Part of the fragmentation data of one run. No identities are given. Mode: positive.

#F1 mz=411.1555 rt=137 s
365.1491 999
366.1522 195
277.0986 123
321.1237 123
251.0789 66
233.0719 65
189.0442 55

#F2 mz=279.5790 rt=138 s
268.0708 999
259.0638 833
183.0739 814
269.9156 805
221.9199 604
277.0760 567
248.9382 445
258.9077 388
81.0339 357
227.0710 357

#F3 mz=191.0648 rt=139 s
191.0641 999
147.0395 131
178.9999 97
138.0297 94
116.9671 87
180.9835 81
180.0212 79
89.0609 63
120.9851 59
84.9669 58

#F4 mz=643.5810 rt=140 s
183.0797 999
407.3076 215
152.0614 180
207.0444 162
545.0986 158
465.8332 148
586.2571 134
555.9512 129
354.3614 127
579.2894 122

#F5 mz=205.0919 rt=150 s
205.0910 999
183.0777 181
161.0653 108
139.0508 39
189.0419 39
117.0385 26
196.0856 25
184.9732 23
145.0160 22
108.0368 21

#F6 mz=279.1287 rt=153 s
279.1300 999
270.9206 216
204.0795 175
189.0741 141
239.9395 131
233.9018 109
260.9208 98
175.9334 96
213.9179 92
253.9068 79

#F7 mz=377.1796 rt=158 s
377.1786 999
375.1795 120
300.8922 100
359.9565 86
330.8892 84
332.8499 84
332.8964 81
374.8539 79
367.3834 77
206.1018 74

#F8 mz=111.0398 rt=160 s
97.0272 999
87.0048 800
79.0181 566
88.0222 400
91.0228 373
100.0193 326

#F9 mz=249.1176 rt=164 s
249.1191 999
232.9260 313
239.9412 117
239.9256 103
228.0666 98
209.9471 95
194.9050 94
227.1039 84
208.0505 83
199.0802 82

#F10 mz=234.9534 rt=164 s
234.9504 999
200.9475 380
216.9389 233
207.0556 205
217.1078 188
209.9539 177
230.9234 150
218.1329 144
198.9326 141
173.9319 133

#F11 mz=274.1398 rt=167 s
274.1399 999
219.0834 155
193.0654 140
272.1352 103
132.0582 90
220.0974 87
177.1102 83
251.1159 82
198.0816 65
131.0295 65

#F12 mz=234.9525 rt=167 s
234.9532 999
216.9405 215
198.9286 181
199.0822 110
175.9127 93
192.0707 88
148.0365 87
163.0564 65
223.9471 62
227.0237 60

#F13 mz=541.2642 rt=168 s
541.2645 999
539.2648 912
481.2583 92
482.2613 62
507.4921 38

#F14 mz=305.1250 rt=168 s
282.1216 999
233.0687 294
286.9350 215
303.1152 149
189.0945 131
156.1033 130
207.0332 130
232.9344 125
233.9045 116
277.0940 100

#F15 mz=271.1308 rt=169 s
271.1286 999
234.9502 991
252.9640 674
249.1158 428
248.9524 198
249.9341 194
185.0149 178
194.9152 170
260.9134 168
203.9090 157

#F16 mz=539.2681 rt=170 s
539.2734 999
481.2547 77
507.5041 63
498.6028 61
476.9236 59
507.9951 59
422.0273 55
500.2107 55
482.2486 54
498.4916 54

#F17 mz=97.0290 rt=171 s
79.0007 999

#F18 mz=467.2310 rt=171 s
465.2316 999
467.2272 158
410.8434 114
464.8728 111
446.8678 77
428.8596 64
386.9019 60
448.8607 55
432.8573 53
368.8850 45

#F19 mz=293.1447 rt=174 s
293.1444 999
271.1338 120
233.0743 96
251.0789 75
218.0957 74
189.0434 48
133.0846 47
249.1191 45
227.1011 32
277.0944 32

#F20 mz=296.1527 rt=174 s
296.1536 999
249.1126 249
287.0695 209
257.0883 194
159.0678 172
294.1445 170
233.0770 131
201.0537 128
284.9125 123
206.8942 117

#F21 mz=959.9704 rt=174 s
959.9719 999
703.1326 108
958.4431 104
809.4811 96
697.9214 93
737.8556 85
835.0854 77
424.4841 73
473.7339 73
781.2952 69

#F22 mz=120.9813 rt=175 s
84.9588 999
102.9708 327
120.9792 251
102.0119 88
91.0258 60
88.0255 50

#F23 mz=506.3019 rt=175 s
498.4947 999
453.2443 977
147.0471 406
506.3037 283
444.1715 248
443.1673 245
345.2799 212
234.9161 205
393.0994 181
490.1308 169

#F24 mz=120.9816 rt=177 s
84.9597 999
102.9725 779
120.9830 742
97.0026 179
80.0135 174
88.0237 166
79.0197 152
95.0627 152
103.0583 134
102.0138 111

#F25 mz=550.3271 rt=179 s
497.2781 999
550.3228 715
147.0498 517
191.0723 437
189.0972 248
547.2206 220
145.0681 211
498.2868 190
147.0736 142
286.1242 121

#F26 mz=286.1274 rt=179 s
286.1290 999
234.0839 674
168.0445 519
256.0966 377
277.0953 235
218.1022 161
251.0779 149
266.9975 130
179.0451 118
152.0596 115

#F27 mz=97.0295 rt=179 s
97.0087 999
96.9879 137

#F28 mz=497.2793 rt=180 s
165.0595 999
147.0529 961
189.0942 435
355.3051 432
450.8229 413
466.1590 369
446.8142 302
495.0112 293
161.1165 280
235.1067 280

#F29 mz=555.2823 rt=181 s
555.2814 999
181.0511 102
483.4426 50
191.0885 48
310.9143 43
429.3734 42
468.2529 36
384.0832 35
221.0348 35
537.2694 35

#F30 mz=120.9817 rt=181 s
84.9591 999
102.9707 428
120.9820 303

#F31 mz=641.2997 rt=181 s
641.2998 999
583.2899 219
525.2858 55
584.2917 52
310.8850 39
165.1017 35
465.8537 33
328.2102 32
466.8648 32
584.2305 32

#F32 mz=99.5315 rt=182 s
79.0170 999
91.0210 749
80.9937 715

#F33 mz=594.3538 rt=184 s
594.3500 999
541.3109 480
542.3132 342
147.0464 257
189.0927 211
191.0738 208
235.0990 143
499.2589 136
205.0482 117
165.0565 115

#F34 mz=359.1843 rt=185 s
359.1831 999
337.1696 81
351.1986 65
277.0989 61
233.0693 61
89.0596 60
177.1125 53
133.0863 50
207.0546 40
321.1230 35

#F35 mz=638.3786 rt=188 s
638.3754 999
585.3279 291
147.0503 217
148.0628 149
191.0748 140
146.0733 134
586.3217 113
605.7748 110
145.0670 103
193.0798 101

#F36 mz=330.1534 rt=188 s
330.1497 999
276.9079 646
294.9178 595
321.6518 317
321.1320 291
277.9116 289
321.1486 279
190.1106 268
315.2266 253
322.3938 251

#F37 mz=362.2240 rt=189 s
133.0867 999
89.0597 744
177.1115 366
283.1741 142
155.0974 137
221.1382 79
178.1130 69
199.1250 60
102.0665 59
327.2016 55

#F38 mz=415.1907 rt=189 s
392.1882 999
392.6912 380
233.0706 185
251.0790 180
277.0949 173
393.1882 115
207.0551 111
189.0443 93
381.2006 59
252.0851 48

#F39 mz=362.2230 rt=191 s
89.0617 999
310.9244 570
133.0879 544
265.0848 444
292.9070 432
234.8595 425
146.0938 410
246.8759 399
309.8664 388
205.0872 365

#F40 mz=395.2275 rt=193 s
89.0598 999
133.0863 904
177.1109 497
283.1751 329
188.1051 201
395.2265 169
327.2004 160
166.0907 155
144.0784 138
232.1307 136

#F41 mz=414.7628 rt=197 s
133.0863 999
177.1103 440
89.0609 436
166.0895 198
221.1404 148
406.2537 125
134.0859 125
239.1490 110
233.0801 89
296.8499 84

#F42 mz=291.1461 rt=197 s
291.1440 999
207.0528 153
262.1253 145
233.0730 143
251.9050 139
278.9263 96
263.1313 83
277.0919 76
147.0491 73
240.1034 73

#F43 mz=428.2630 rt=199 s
133.0860 999
89.0598 658
177.1133 358
221.1375 133
134.0900 113
155.0995 102
283.1750 90
175.0966 58
243.1507 56
117.0916 54

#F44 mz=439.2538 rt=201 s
133.1193 999
177.1585 700
405.9601 547
221.2070 527
221.1927 517
89.0837 500
375.9566 445
144.0581 411
413.9401 374
397.3504 353

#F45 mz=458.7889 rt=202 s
133.1216 999
89.0834 697
177.1586 546
188.1509 249
283.2509 228
221.1972 197
210.1730 176
327.2875 154
232.1895 147
166.1335 146

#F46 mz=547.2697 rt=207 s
524.2659 999
524.7652 355
233.0697 283
277.0967 257
251.0797 248
513.2729 199
189.0429 169
502.2503 155
207.0535 142
525.2702 138

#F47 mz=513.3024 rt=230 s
133.0863 999
177.1135 761
89.0597 414
87.0469 236
221.1401 230
131.0708 188
199.1250 143
175.0996 127
349.1853 123
188.1020 122

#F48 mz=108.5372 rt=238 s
98.5120 999
99.5343 143
97.5148 129
99.0010 43
91.0551 40

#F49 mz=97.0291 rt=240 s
78.9985 999

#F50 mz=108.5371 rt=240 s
88.0231 999
97.0266 735
98.0173 239
95.0304 211
89.9629 209
90.9439 144
100.0294 63

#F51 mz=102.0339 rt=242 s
88.0228 999
84.9607 899
97.0295 436
93.9975 84

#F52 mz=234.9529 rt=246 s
234.9512 999
199.9276 429
198.9375 336
205.9157 265
216.9425 259
198.0843 189
188.9733 156
215.9258 145
217.9393 141
209.9506 133

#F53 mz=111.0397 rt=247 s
88.0235 999
97.0291 494
79.0190 483
100.0290 196
99.0140 186
87.0086 167
96.9979 157

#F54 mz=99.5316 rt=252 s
88.0228 999
97.0281 629
87.0043 224
96.0120 150
79.0191 133

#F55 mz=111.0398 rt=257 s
88.0238 999
97.0296 441
109.0423 415
74.9813 260
88.0892 114
90.8598 58

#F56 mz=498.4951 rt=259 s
496.2844 999
496.8131 893
430.8348 492
425.2267 478
476.9472 459
490.2130 448
173.1005 426
475.1545 422
94.0672 415
392.3856 408

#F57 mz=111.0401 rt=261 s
88.0227 999
97.0289 911
79.0185 654
87.0040 231
99.0124 220
100.0301 140
91.0166 119
92.9901 103
109.0419 103
87.9486 102

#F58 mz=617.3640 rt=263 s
617.3616 999
103.0766 133
614.3542 115
614.8600 73
147.1008 62
117.0907 53
177.1153 40
615.3638 40
253.1617 37
133.0862 35

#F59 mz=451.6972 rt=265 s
440.1884 999
440.6887 473
431.1861 323
232.9947 257
311.0264 159
449.2726 158
409.0320 150
407.3341 124
214.9867 118
441.1880 116

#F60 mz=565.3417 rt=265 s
565.3396 999
103.0759 103
562.8259 101
440.2534 88
297.1919 85
89.0586 82
394.9092 80
402.1962 74
312.8402 71
218.1039 70

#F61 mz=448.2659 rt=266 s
448.2593 999
262.9204 478
103.0759 418
117.0925 336
431.2434 278
414.8456 269
210.0226 265
269.1352 265
352.8572 254
304.8487 251

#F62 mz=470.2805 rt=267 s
470.2752 999
177.1094 170
175.0964 119
103.0894 112
117.0913 112
133.0886 105
162.1071 105
460.8097 95
467.7726 95
415.9781 91

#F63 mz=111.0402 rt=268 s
88.0222 999
97.0283 646
79.0179 353
105.0184 228
87.0640 214
87.0042 163
99.0159 160
90.0661 105

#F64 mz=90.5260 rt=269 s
88.0229 999
79.0186 434

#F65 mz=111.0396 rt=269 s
88.0229 999
100.0320 275
79.0170 208
74.9761 199

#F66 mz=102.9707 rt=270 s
84.9582 999
102.9723 295
96.9936 209
97.0266 177
79.0156 148
94.9884 128

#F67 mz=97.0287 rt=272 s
78.9983 999

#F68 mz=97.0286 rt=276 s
78.9995 999

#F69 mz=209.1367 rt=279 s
209.1347 999
191.1228 901
191.2412 415
200.1251 371
173.9286 327
199.9289 317
201.1351 297
84.9580 277
195.1314 273
134.9418 223

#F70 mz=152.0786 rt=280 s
138.0220 999
111.0494 601
152.0820 484
141.0765 470
134.9884 384
96.0277 335
119.9032 199

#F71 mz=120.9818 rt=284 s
84.9600 999
120.9810 682
102.9694 666
85.9646 166
84.9876 93
104.0040 63
105.0843 46

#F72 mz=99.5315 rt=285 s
88.0234 999
79.0176 354
97.0289 351
91.0251 181
80.9900 137

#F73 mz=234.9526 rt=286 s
202.9509 999
234.9547 938
198.9324 599
184.9523 504
184.9339 421
184.0401 360
211.9538 352
195.9429 334
225.0382 334
225.0785 330

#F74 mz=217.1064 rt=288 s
217.1039 999
156.0451 135
199.9986 130
183.9368 126
182.9033 106
193.9903 106
198.9546 89
197.9846 84
186.9711 54

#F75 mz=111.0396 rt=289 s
88.0227 999
79.0162 779
100.0327 500
97.0306 453
92.9525 418
89.9655 376
90.0076 376
90.8848 92

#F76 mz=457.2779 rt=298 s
457.2792 999
230.2511 171
430.8449 98
403.4914 95
203.1180 92
399.2734 87
364.2280 74
431.4749 73
389.8479 70
229.8706 66

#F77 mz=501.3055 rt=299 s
501.3047 999
444.2979 154
443.2978 132
498.5005 89
445.3045 82
369.3753 80
319.9955 71
335.8187 65
333.8892 64
473.7442 53

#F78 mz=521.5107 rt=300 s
507.5007 999
498.4913 672
507.9967 258
462.9872 242
341.9264 203
519.0121 184
147.1098 177
339.2915 163
305.3683 156
509.5052 141

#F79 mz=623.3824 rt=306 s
623.3770 999
103.0769 97
117.0925 72
620.9022 61
621.4048 45
177.1118 37
429.8464 31
202.1172 29
161.1152 28
620.3735 27

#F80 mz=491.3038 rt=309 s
491.3041 999
488.7165 210
353.1598 187
390.2041 179
199.1542 176
488.2862 167
373.8041 165
454.8177 165
187.8933 162
489.7760 162

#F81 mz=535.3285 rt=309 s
535.3260 999
117.0896 294
303.3769 221
184.9414 184
421.3346 181
177.1178 155
384.8111 153
525.1176 147
458.3455 142
414.8185 135

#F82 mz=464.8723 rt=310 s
177.1100 999
273.8840 650
368.8869 650
374.8123 553
454.2463 553
131.1104 519
430.7919 501
342.8813 497
428.8514 493
392.8205 489

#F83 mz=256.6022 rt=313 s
135.0828 999
236.9519 673
169.0507 564
98.9871 524
239.9431 504
236.0789 485
195.9109 445
92.0569 435
238.1033 435
254.0314 420

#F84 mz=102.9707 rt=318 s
84.9606 999
88.0232 617
97.0293 324
98.0292 265
79.0168 216
99.0276 197
102.9674 152

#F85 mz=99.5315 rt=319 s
88.0246 999
97.0279 857
79.0172 498
77.9963 114
97.0097 111
82.0108 76

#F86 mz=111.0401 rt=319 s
88.0228 999
79.0168 639
97.0307 435
99.0113 315
87.0014 298
82.0200 263
99.8552 162
77.9971 78

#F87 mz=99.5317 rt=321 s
88.0239 999
97.0280 706
79.0164 300
97.0060 96
87.0036 95
91.0247 87

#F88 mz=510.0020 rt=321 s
507.5031 999
498.5044 181
89.0599 171
453.7922 126
229.9244 114
499.0012 110
506.9738 107
95.0142 102
147.0382 102
95.0849 96

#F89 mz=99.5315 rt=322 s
88.0233 999
97.0286 841
79.0151 254
95.0662 154
82.0236 123
82.0126 102
80.9929 100
97.1306 60

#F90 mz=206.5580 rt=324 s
105.0339 999
195.0509 259
193.0930 155
188.9711 143
152.9519 136
134.9474 120
197.0117 115
92.9986 111
93.0719 111
113.9845 106

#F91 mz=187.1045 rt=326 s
183.1730 999
168.0177 809
95.0853 749
123.1184 387
179.0295 322
113.9890 308
168.0530 246
150.0101 206
152.9515 202
170.9656 190

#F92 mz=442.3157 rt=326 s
442.3129 999
158.0823 94
236.9300 83
396.8466 80
349.8955 65
426.8214 65
103.0758 63
194.9105 63
341.1299 63
174.9815 62

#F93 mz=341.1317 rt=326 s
341.1281 999
190.9555 496
172.9414 203
208.9615 163
154.9323 149
323.1191 130
136.9239 110
325.1476 61
240.2368 56
298.9862 56

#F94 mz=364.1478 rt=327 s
359.1467 999
341.1284 755
190.9555 491
136.9198 366
345.1288 282
279.8860 271
364.1454 238
245.0668 214
169.0347 197
287.0557 195

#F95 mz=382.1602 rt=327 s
359.1367 999
341.1302 889
190.9539 485
286.7723 402
364.1452 350
377.1592 346
345.1554 228
245.0651 213
326.8921 209
285.1890 205

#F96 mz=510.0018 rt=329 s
507.4978 999
498.4975 283
507.9955 259
508.4843 228
131.1133 218
196.0970 211
405.2185 158
293.3468 155
117.0929 145
311.2514 139

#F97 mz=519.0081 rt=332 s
507.5011 999
498.4920 410
516.6257 236
265.8811 232
404.4927 218
404.9848 218
333.0186 215
515.9659 211
227.1964 175
189.1484 164

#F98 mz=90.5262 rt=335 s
90.9752 999

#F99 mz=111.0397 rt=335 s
87.0055 999
91.0276 843
88.0212 589

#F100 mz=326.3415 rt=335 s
326.3434 999
272.8857 131
308.9139 105
283.0928 74
248.9471 68
290.8975 65
124.1243 53
149.1393 51
296.1123 47
177.1451 46

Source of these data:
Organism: Homo sapiens
MS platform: maXis
Preparation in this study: Skin swabbed with moist swab (50% ethanol), extracted in ethanol-water 1:1, internal standards sulfadimethoxine and sulfachloropyridazine; reverse phase C18, ESI positive, maXis QTOF.
Clinical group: healthy
Extract: ethanol-water 1:1
Material: facial skin swab
Method: C18 reverse phase, ESI positive, maXis
Study: Shiseido skin samples
Keywords: skin, beauty products
